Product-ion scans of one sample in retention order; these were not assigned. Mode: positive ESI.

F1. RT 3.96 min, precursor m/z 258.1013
105.0326 21
106.0351 4
112.9912 3
157.0531 3
160.9897 14
163.0746 9
164.0780 14
177.0661 5
179.0006 30
180.0046 4
191.0566 7
197.0126 42
197.0823 23
198.0167 6
206.0873 15
209.0690 14
215.0215 69
216.0236 5
239.1260 3
240.1298 4
255.0586 3
258.1007 100

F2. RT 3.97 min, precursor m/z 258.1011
105.0326 21
106.0332 2
117.0898 3
145.0675 3
154.0763 2
160.9900 15
163.0751 15
164.0786 14
173.0488 2
179.0010 24
191.0582 3
197.0115 41
197.0822 25
198.0135 4
206.0871 9
209.0664 10
215.0224 48
216.0246 5
233.0370 2
239.1313 2
240.1308 3
258.1009 100

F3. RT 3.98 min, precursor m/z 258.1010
105.0322 20
106.0374 4
117.0910 4
145.0702 2
160.9920 9
163.0741 17
164.0771 10
165.0828 2
179.0018 20
191.0591 5
197.0116 34
197.0847 23
198.0131 3
198.0837 2
206.0892 14
209.0655 8
215.0221 39
218.0736 2
233.0292 2
239.1277 2
240.1290 2
258.1015 100

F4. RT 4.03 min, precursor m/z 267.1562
93.0692 5
137.1294 5
143.0336 3
148.9896 4
158.1057 7
163.0749 11
168.9946 5
183.1181 4
190.1240 5
195.0100 4
208.9878 5
211.1600 5
219.9943 5
227.0500 6
235.1581 5
239.1348 6
244.1218 4
244.9849 4
248.1209 5
248.1736 4
249.1476 9
267.1565 100

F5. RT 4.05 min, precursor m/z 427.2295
99.0390 4
101.0628 6
109.0947 4
114.0562 4
139.0153 4
153.0933 4
158.1039 5
173.1156 12
177.1182 4
213.1542 6
295.2226 12
304.1523 5
310.1170 10
311.0611 5
338.1617 5
353.2210 5
361.7842 5
374.1577 4
409.2154 4
425.1190 4
425.2482 15
427.2328 100

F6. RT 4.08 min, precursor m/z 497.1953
259.0942 7
261.1098 100
262.1105 13
377.1475 3
437.1737 2
497.2027 21

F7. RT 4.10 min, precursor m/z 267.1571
83.0882 3
84.0792 3
101.0570 3
135.0769 4
151.0390 3
161.0966 3
161.1298 3
165.1289 3
168.0711 4
178.0768 4
183.0447 3
205.0191 7
207.1369 3
208.9615 4
235.0078 3
244.0705 3
245.0871 4
248.2010 14
249.1518 3
257.1308 4
263.9321 4
267.1580 100

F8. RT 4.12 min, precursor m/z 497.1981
95.0478 3
131.0742 2
133.0999 3
175.1101 6
176.1070 3
229.1937 2
256.0475 2
259.0930 100
260.0967 23
261.1095 81
262.1145 16
317.1359 3
377.1552 6
378.1694 3
437.1724 9
438.1839 3
497.1992 43

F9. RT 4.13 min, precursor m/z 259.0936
137.0586 1
259.0936 100

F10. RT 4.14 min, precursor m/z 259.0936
137.0569 1
259.0933 100

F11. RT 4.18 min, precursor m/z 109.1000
80.0614 5
81.0686 16
87.0023 17
109.1003 100

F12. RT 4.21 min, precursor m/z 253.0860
99.0767 8
105.0302 30
115.0749 14
123.0428 8
127.0731 8
136.0820 10
152.0590 9
154.9421 10
163.0620 13
166.0500 10
166.0992 10
171.1040 8
179.1532 10
181.0654 27
184.9793 9
201.0952 10
201.9848 9
209.0567 43
210.0595 8
229.0550 10
232.1402 9
253.0835 100

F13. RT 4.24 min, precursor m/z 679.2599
133.1013 4
145.1005 6
182.1175 4
198.1368 4
222.1496 4
231.0987 4
240.1366 4
266.0834 3
321.1095 4
335.2229 5
337.0392 3
337.1038 71
338.1106 11
363.1811 4
365.1338 100
366.1385 10
391.0462 4
444.7473 4
454.2196 4
555.2914 4
588.8026 4
637.1988 4

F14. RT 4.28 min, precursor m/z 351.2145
105.0363 4
138.0538 4
151.0982 4
153.0556 4
179.0352 6
197.0172 3
215.0195 7
217.0868 4
225.0927 4
227.1776 4
274.9066 4
296.1239 3
313.1950 3
331.2592 3
332.0611 4
332.1894 4
333.2070 4
333.2372 4
340.1294 4
343.1866 4
349.1938 11
351.2123 100

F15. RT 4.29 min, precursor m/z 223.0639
91.0561 22
105.0344 41
118.9209 19
139.1119 27
145.0997 14
146.0538 23
153.0028 17
154.9482 23
162.9665 19
173.0449 15
175.9720 17
177.0006 15
178.9965 18
189.0482 15
191.0007 25
193.0962 23
194.1529 24
195.9563 24
198.9596 15
208.0372 17
209.0065 29
223.0621 100

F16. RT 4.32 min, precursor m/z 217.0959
105.0333 31
136.9283 6
138.1013 5
149.0577 5
155.9785 5
160.9912 5
161.9823 3
175.9878 6
183.0921 3
195.0325 5
195.0515 13
195.9671 4
201.0783 4
204.0815 10
206.1032 4
213.0287 8
215.0207 10
217.0990 100

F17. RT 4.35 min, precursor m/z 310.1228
100.0203 55
105.0322 2
116.0149 37
118.0301 31
119.0327 3
120.0298 2
163.0728 2
166.9556 100
167.9576 6
168.9442 4
184.9657 14
185.9685 4
197.9974 11
223.0174 23
254.0599 21
255.0658 3
279.0873 6
291.1952 3
293.2093 3
310.1243 28

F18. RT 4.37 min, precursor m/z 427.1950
117.0872 12
121.1014 11
149.0579 100
150.0678 14
157.0821 11
159.0620 65
163.0735 18
188.1048 18
193.0821 13
233.0778 15
237.0561 11
242.1682 14
275.1309 23
293.0979 16
294.1004 11
351.1494 21
353.1461 15
369.2083 11
387.2133 10
389.2707 14
407.2758 12
425.2359 10

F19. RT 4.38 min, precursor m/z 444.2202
111.0775 9
133.1032 10
136.9245 9
149.0595 100
150.0507 12
151.1093 16
159.0623 25
159.0838 10
182.1305 9
201.1263 9
233.0807 48
247.1249 9
269.1862 9
293.0988 9
311.1667 11
334.0700 11
345.1365 10
351.1367 13
383.1488 10
419.2242 13
427.1909 12
429.2715 10

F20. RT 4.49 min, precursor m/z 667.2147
86.0338 3
115.0539 2
181.0823 3
253.1023 3
266.0279 3
288.0807 2
337.0378 4
337.1077 51
338.1073 16
339.1046 2
342.0999 2
348.2011 2
353.0996 100
353.2281 4
354.1014 21
376.2123 3
427.1576 3
461.2722 3
487.1440 3
542.0989 3
548.6722 2
642.3242 3

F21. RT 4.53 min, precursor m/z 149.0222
105.0075 1
105.0327 29
105.9629 2
106.0329 1
121.0308 7
149.0220 100

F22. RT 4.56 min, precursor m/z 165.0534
84.9605 3
105.0293 5
106.0350 2
111.0415 3
120.9969 3
121.0289 26
124.0880 13
125.0830 2
145.0122 2
150.0790 5
163.0685 4
165.0534 100

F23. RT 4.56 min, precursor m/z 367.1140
101.0599 2
141.0895 2
155.0709 2
198.9978 2
205.1576 2
231.1191 2
233.0563 4
233.0792 6
270.0330 3
284.6866 2
311.0604 2
313.1176 2
332.2025 3
332.8330 4
337.2036 3
348.2098 2
350.2394 2
351.9306 3
363.7595 3
365.0691 2
365.1347 100
367.1128 40

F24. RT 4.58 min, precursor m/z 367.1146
107.0899 3
119.0866 2
126.9282 3
213.0746 3
233.0734 4
243.0968 3
257.1885 2
290.0139 2
321.1360 2
329.0985 2
365.1357 100
365.2266 3
367.1169 19

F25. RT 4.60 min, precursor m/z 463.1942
123.0100 3
149.0591 7
168.1091 3
176.0776 4
231.1507 4
233.0756 6
239.1091 3
247.0263 4
247.0608 4
289.1774 4
301.0978 3
342.6690 4
356.1063 4
358.8727 4
391.0837 4
414.1975 4
427.2776 5
434.2495 3
460.2869 4
461.2112 5
461.2934 6
463.1953 100

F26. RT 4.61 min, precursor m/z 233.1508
106.0268 6
120.0869 9
125.1020 11
131.9709 7
134.0985 5
136.9202 7
153.0484 6
155.1081 5
160.9898 12
163.0240 6
167.0240 7
178.1559 7
178.9986 5
189.0269 9
192.2248 9
197.0113 21
218.0707 18
233.1502 100

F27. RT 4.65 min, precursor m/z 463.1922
102.0873 1
149.0623 2
166.1430 1
210.1452 2
227.0198 2
251.2017 1
262.1502 1
268.0930 1
283.0411 2
291.1924 1
292.1013 2
307.1992 2
347.1103 15
370.6986 1
408.2485 1
415.0630 1
420.3226 1
460.3094 2
461.1790 2
461.2218 3
461.3004 1
463.1930 100

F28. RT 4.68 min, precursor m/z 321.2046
107.0687 5
109.0975 6
119.0859 7
122.0925 6
123.0804 5
149.0626 9
152.1208 7
165.1369 7
178.9988 6
207.1642 6
207.9997 7
215.0190 7
219.0799 6
221.0827 6
228.1456 6
228.9781 7
232.1520 5
253.8494 10
277.2212 7
277.2529 7
313.0928 12
321.2029 100

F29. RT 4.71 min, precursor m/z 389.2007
86.9916 3
140.0037 12
154.0014 17
163.0072 6
182.0339 7
190.9865 5
191.0399 11
201.0401 5
210.0641 23
219.0576 11
237.0656 9
238.0962 50
239.0979 4
247.0462 3
247.1056 5
266.1272 100
267.1297 5
275.1330 4
283.0700 3
306.9933 8
321.1233 7
345.0482 4

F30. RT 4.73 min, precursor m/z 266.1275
89.0220 20
114.0055 12
140.0039 25
149.0461 13
153.9994 34
163.0079 46
168.0350 18
170.0673 12
172.9762 14
173.0774 23
182.0339 100
183.0322 14
191.0370 20
192.0451 12
201.0436 25
208.9973 12
210.0650 62
219.0483 19
219.0600 20
237.0623 24
238.0982 47
238.7981 12

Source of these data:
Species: Homo sapiens
MS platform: maXis
Study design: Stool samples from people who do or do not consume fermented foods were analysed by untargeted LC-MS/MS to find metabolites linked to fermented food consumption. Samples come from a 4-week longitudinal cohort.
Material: feces
Study: Danone fermentation study
